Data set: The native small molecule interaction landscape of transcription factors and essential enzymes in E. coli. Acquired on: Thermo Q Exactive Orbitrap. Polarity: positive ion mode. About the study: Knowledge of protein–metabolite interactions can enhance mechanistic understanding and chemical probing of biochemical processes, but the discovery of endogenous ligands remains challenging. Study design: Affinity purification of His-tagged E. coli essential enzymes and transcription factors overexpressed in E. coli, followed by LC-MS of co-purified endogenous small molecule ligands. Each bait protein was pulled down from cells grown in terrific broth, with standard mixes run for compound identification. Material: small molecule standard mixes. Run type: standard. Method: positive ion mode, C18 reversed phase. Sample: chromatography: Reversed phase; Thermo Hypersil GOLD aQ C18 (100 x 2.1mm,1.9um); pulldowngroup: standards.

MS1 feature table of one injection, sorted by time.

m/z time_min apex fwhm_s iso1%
286.879 0.21 9.1e4 21 -
350.819 0.21 9.1e4 15 -
209.883 0.21 7.8e4 22 -
330.793 0.21 7.6e4 20 -
225.886 0.21 7.5e4 23 -
260.883 0.21 6.1e4 18 -
335.806 0.21 5.7e4 15 -
356.844 0.21 4.8e4 16 -
351.811 0.21 4.8e4 9 -
555.721 0.21 4.5e4 16 -
414.793 0.21 4.5e4 13 -
160.882 0.21 4.4e4 18 -
465.753 0.21 4.3e4 11 -
250.858 0.21 4.3e4 15 -
453.730 0.21 4.3e4 9 -
306.883 0.21 3.7e4 18 -
367.822 0.22 1.0e5 17 -
294.903 0.22 9.3e4 19 -
422.782 0.22 7.4e4 21 -
320.792 0.22 7.2e4 16 -
189.865 0.22 6.7e4 19 -
375.840 0.22 6.4e4 21 -
408.825 0.22 5.4e4 21 -
378.814 0.22 5.1e4 9 -
295.902 0.22 4.7e4 8 -
550.701 0.22 3.9e4 10 -
463.713 0.22 3.6e4 11 -
312.860 0.22 3.3e4 11 -
266.873 0.24 3.0e5 16 -
335.838 0.24 1.3e5 23 -
552.697 0.24 1.3e5 17 -
234.883 0.24 8.9e4 21 -
338.803 0.24 7.9e4 17 -
350.811 0.24 5.1e4 18 -
436.800 0.24 5.0e4 23 -
177.885 0.24 5.0e4 21 -
302.820 0.24 4.9e4 22 -
237.407 0.24 4.6e4 21 -
406.765 0.24 4.0e4 16 -
222.899 0.26 1.4e5 21 -
276.893 0.26 1.2e5 20 -
240.909 0.26 1.2e5 22 -
268.869 0.26 1.2e5 20 -
364.835 0.26 9.0e4 15 -
363.827 0.26 9.0e4 19 -
347.817 0.26 8.6e4 22 -
319.793 0.26 8.3e4 20 -
333.839 0.26 8.1e4 20 -
204.889 0.26 6.2e4 20 -
230.868 0.26 5.8e4 20 -
316.856 0.26 5.6e4 19 -
240.943 0.26 5.5e4 15 -
425.778 0.26 5.2e4 18 -
510.756 0.26 5.2e4 20 -
159.982 0.26 4.9e4 21 -
398.806 0.26 4.7e4 18 -
160.911 0.26 4.6e4 24 -
441.824 0.26 4.6e4 18 -
374.822 0.26 4.6e4 21 -
468.747 0.26 4.1e4 15 -
318.920 0.26 4.0e4 18 -
348.804 0.26 4.0e4 10 -
442.822 0.26 4.0e4 17 -
203.874 0.26 4.0e4 13 -
156.979 0.26 3.7e4 15 -
179.013 0.26 3.5e4 16 -
326.872 0.26 3.4e4 6 -
179.946 0.26 3.2e4 14 -
425.865 0.27 4.3e4 17 -
323.915 0.27 4.2e4 20 -
189.978 0.29 9.7e4 25 -
411.849 0.29 3.6e4 7 -
229.449 0.29 3.5e4 7 -
348.885 0.30 3.6e4 14 -
371.915 0.30 3.6e4 15 -
453.830 0.30 2.9e4 9 -
334.877 0.32 4.0e4 11 -
189.005 0.32 3.5e4 8 -
310.907 0.34 4.2e4 18 -
190.000 0.34 4.0e4 12 -
188.959 0.34 3.5e4 8 -
192.976 0.34 3.2e4 9 -
245.011 0.34 2.9e4 6 -
307.913 0.35 3.4e4 9 -
254.917 0.35 3.2e4 4 -
256.906 0.35 3.1e4 7 -
417.866 0.35 3.1e4 8 -
384.867 0.35 2.8e4 7 -
382.853 0.37 4.5e4 15 -
231.970 0.37 3.4e4 11 -
195.027 0.37 3.2e4 8 -
369.209 0.37 3.1e4 9 -
163.039 0.39 3.5e4 9 -
399.910 0.39 3.1e4 9 -
323.889 0.40 3.7e4 14 -
467.806 0.40 3.3e4 9 -
388.912 0.40 3.2e4 6 -
300.951 0.40 3.0e4 9 -
341.843 0.42 2.8e4 5 -
342.893 0.44 5.0e4 6 -
